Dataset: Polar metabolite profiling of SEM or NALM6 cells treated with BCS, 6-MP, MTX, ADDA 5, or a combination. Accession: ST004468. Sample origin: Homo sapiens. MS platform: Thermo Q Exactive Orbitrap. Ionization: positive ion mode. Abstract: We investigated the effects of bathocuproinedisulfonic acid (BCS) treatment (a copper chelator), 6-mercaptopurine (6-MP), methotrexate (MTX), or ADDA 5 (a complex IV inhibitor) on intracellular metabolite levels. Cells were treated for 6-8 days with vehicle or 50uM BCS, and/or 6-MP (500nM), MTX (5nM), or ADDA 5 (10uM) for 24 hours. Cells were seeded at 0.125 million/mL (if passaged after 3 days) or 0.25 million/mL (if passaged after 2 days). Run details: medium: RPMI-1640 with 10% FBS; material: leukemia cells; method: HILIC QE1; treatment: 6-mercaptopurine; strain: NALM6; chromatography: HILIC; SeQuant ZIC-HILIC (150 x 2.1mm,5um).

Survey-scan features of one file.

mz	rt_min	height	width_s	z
124.093	0.16	8.8e5	12	1
124.049	0.16	3.8e5	12	-
154.990	0.16	3.4e5	16	-
124.099	0.16	2.9e5	4	-
124.097	0.16	2.8e5	7	-
99.068	0.16	1.6e5	13	-
279.101	0.16	8.4e4	37	-
124.078	0.19	4.2e5	6	-
209.164	0.21	5.2e4	10	-
144.982	0.24	3.2e5	51	-
453.256	0.24	1.8e5	10	-
124.106	0.24	1.4e5	13	-
89.034	0.24	1.0e5	40	-
210.094	0.24	8.2e4	19	-
124.108	0.24	8.0e4	19	-
98.047	0.24	7.9e4	18	-
169.060	0.24	7.7e4	21	-
186.076	0.24	6.2e4	22	-
96.081	0.24	5.9e4	12	-
287.090	0.24	4.4e4	12	-
186.185	0.24	4.3e4	13	-
124.050	0.26	5.0e5	10	-
136.050	0.26	7.5e4	24	-
363.160	0.26	6.2e4	9	-
133.060	0.26	6.0e4	19	-
74.098	0.29	1.2e5	22	-
440.942	0.29	6.3e4	18	-
195.076	0.31	6.8e4	15	-
155.106	0.31	5.9e4	28	-
91.050	0.36	1.2e5	42	-
399.394	0.36	7.6e4	19	-
459.415	0.36	7.4e4	21	-
289.247	0.36	5.8e4	13	-
124.123	0.39	5.6e5	13	-
141.029	0.39	9.2e4	48	-
252.105	0.39	4.8e4	7	-
197.001	0.39	4.5e4	9	-
176.081	0.39	4.4e4	15	-
158.096	0.41	2.6e5	111	-
101.066	0.41	1.4e5	15	-
197.122	0.41	9.0e4	15	-
96.044	0.41	8.1e4	15	-
399.346	0.41	7.6e4	27	-
143.118	0.41	7.3e4	7	-
396.162	0.41	7.0e4	21	-
152.070	0.41	6.8e4	19	-
154.097	0.41	6.4e4	18	-
180.065	0.41	5.9e4	24	-
182.009	0.41	5.8e4	24	-
429.182	0.41	5.2e4	15	-
103.050	0.41	4.3e4	13	-
73.040	0.41	4.3e4	16	-
357.170	0.44	7.2e4	15	-
193.143	0.44	6.1e4	16	-
109.076	0.46	6.0e4	7	-
124.098	0.49	1.9e5	37	-
353.324	0.49	6.5e4	15	-
130.086	0.49	5.5e4	18	-
254.120	0.51	2.2e5	37	-
123.091	0.51	5.8e4	7	-
121.028	0.51	5.0e4	16	-
196.060	0.54	5.8e4	16	-
152.047	0.54	5.6e4	27	-
216.195	0.54	5.6e4	16	-
202.143	0.54	5.0e4	13	-
289.248	0.54	4.7e4	10	-
75.055	0.56	9.0e5	22	-
98.074	0.56	8.9e4	10	-
140.107	0.56	5.1e4	13	-
126.093	0.61	3.8e5	12	-
186.095	0.61	8.8e4	67	-
436.341	0.61	8.7e4	65	-
123.936	0.61	6.1e4	12	-
101.034	0.61	5.7e4	25	-
113.034	0.64	7.3e4	54	-
139.098	0.64	6.9e4	13	-
250.891	0.64	6.7e4	42	-
78.955	0.64	4.5e4	12	-
73.076	0.66	2.0e5	7	-
158.165	0.66	6.3e4	12	-
112.050	0.69	7.1e5	27	-
80.049	0.69	8.6e4	46	-
124.731	0.69	6.2e4	13	-
72.044	0.69	6.1e4	52	-
161.096	0.69	5.3e4	52	-
156.149	0.69	5.2e4	25	-
307.267	0.71	4.8e4	10	-
459.415	0.74	1.0e5	31	-
416.263	0.74	7.7e4	33	-
216.195	0.74	7.7e4	16	-
256.263	0.74	6.8e4	42	-
370.222	0.74	6.4e4	9	-
195.076	0.74	6.0e4	18	-
161.070	0.74	5.7e4	13	-
551.169	0.74	5.7e4	9	-
96.068	0.76	7.6e4	22	-
156.029	0.76	6.8e4	30	-
111.066	0.79	8.5e5	49	-
72.068	0.79	8.4e5	6	-
163.097	0.79	8.4e5	6	-
139.074	0.79	7.1e5	6	-
101.071	0.79	5.7e5	127	-
156.077	0.79	3.6e5	10	-
181.108	0.79	1.6e5	12	-
116.081	0.79	1.4e5	7	-
96.055	0.79	1.1e5	12	-
133.079	0.79	1.1e5	52	-
97.063	0.79	1.0e5	6	-
136.050	0.79	1.0e5	7	-
176.139	0.79	9.1e4	42	-
278.247	0.79	8.8e4	36	-
119.081	0.79	8.1e4	23	-
151.050	0.79	7.8e4	63	-
141.089	0.79	7.7e4	18	-
219.174	0.79	7.4e4	25	-
237.169	0.79	5.8e4	21	-
250.143	0.79	5.6e4	12	-
182.009	0.79	5.0e4	16	-
350.157	0.81	2.4e5	78	-
313.143	0.81	8.7e4	22	-
109.063	0.81	8.1e4	21	-
270.115	0.81	8.0e4	37	-
315.174	0.81	7.0e4	23	-
468.240	0.81	6.9e4	31	-
522.199	0.81	5.1e4	10	-
75.055	0.84	8.8e5	15	-
450.255	0.84	2.0e5	21	-
236.110	0.84	1.7e5	42	-
374.362	0.84	1.3e5	45	-
273.253	0.84	1.3e5	67	-
399.250	0.84	6.8e4	37	-
368.315	0.84	5.3e4	12	-
339.160	0.84	4.7e4	13	-
210.196	0.86	1.6e5	74	-
512.284	0.86	9.2e4	31	-
425.287	0.86	7.6e4	12	-
200.128	0.86	7.4e4	27	-
525.280	0.86	7.2e4	18	-
220.119	0.86	7.1e4	25	-
151.021	0.86	6.7e4	19	-
288.114	0.86	6.4e4	10	-
204.065	0.86	6.3e4	18	-
144.065	0.86	6.3e4	16	-
187.180	0.88	7.0e4	13	-
289.247	0.88	5.9e4	23	-
114.111	0.88	5.7e4	18	-
414.173	0.88	5.5e4	19	-
209.153	0.91	7.5e4	6	-
665.459	0.93	9.7e4	16	-
195.076	0.93	9.4e4	24	-
787.602	0.93	6.3e4	18	-
314.341	0.93	6.0e4	14	-
128.953	0.96	5.2e5	63	-
130.061	0.96	7.2e4	15	-
76.039	0.98	4.3e5	12	-
144.927	0.98	4.2e5	101	-
158.092	1.01	6.6e4	10	-
136.075	1.01	5.8e4	16	-
72.068	1.04	6.4e5	18	-
124.095	1.04	4.1e5	6	-
159.157	1.04	2.0e5	47	-
163.133	1.04	7.1e4	14	-
168.011	1.04	5.1e4	15	-
74.098	1.06	7.7e4	11	-
163.075	1.06	7.4e4	32	-
142.086	1.06	7.3e4	92	-
191.164	1.06	6.7e4	23	-
227.175	1.06	5.5e4	19	-
234.917	1.09	8.0e4	94	-
167.045	1.09	7.9e4	26	-
117.070	1.09	5.5e4	13	-
139.098	1.09	4.7e4	26	-
126.093	1.12	3.3e5	13	-
123.447	1.12	1.3e5	16	-
286.248	1.12	1.3e5	24	-
512.284	1.12	8.5e4	18	-
245.194	1.12	8.1e4	41	-
225.196	1.12	7.4e4	16	-
395.151	1.12	7.1e4	8	-
425.287	1.12	7.1e4	18	-
155.106	1.12	6.7e4	11	-
287.109	1.12	6.1e4	23	-
201.123	1.12	4.7e4	15	-
163.097	1.14	6.7e5	7	-
139.074	1.14	5.5e5	11	-
428.384	1.14	1.8e5	31	-
178.159	1.14	1.4e5	71	-
165.077	1.14	9.7e4	13	-
358.183	1.14	8.3e4	18	-
176.139	1.14	8.3e4	36	-
150.102	1.14	7.3e4	56	-
363.160	1.14	5.4e4	18	-
168.065	1.14	5.3e4	24	-
457.289	1.14	5.2e4	11	-
75.055	1.17	9.0e5	16	-
737.545	1.17	4.4e5	13	-
506.256	1.17	4.4e5	24	1
444.379	1.17	3.2e5	23	-
548.228	1.17	2.3e5	58	1
370.167	1.17	2.3e5	23	-
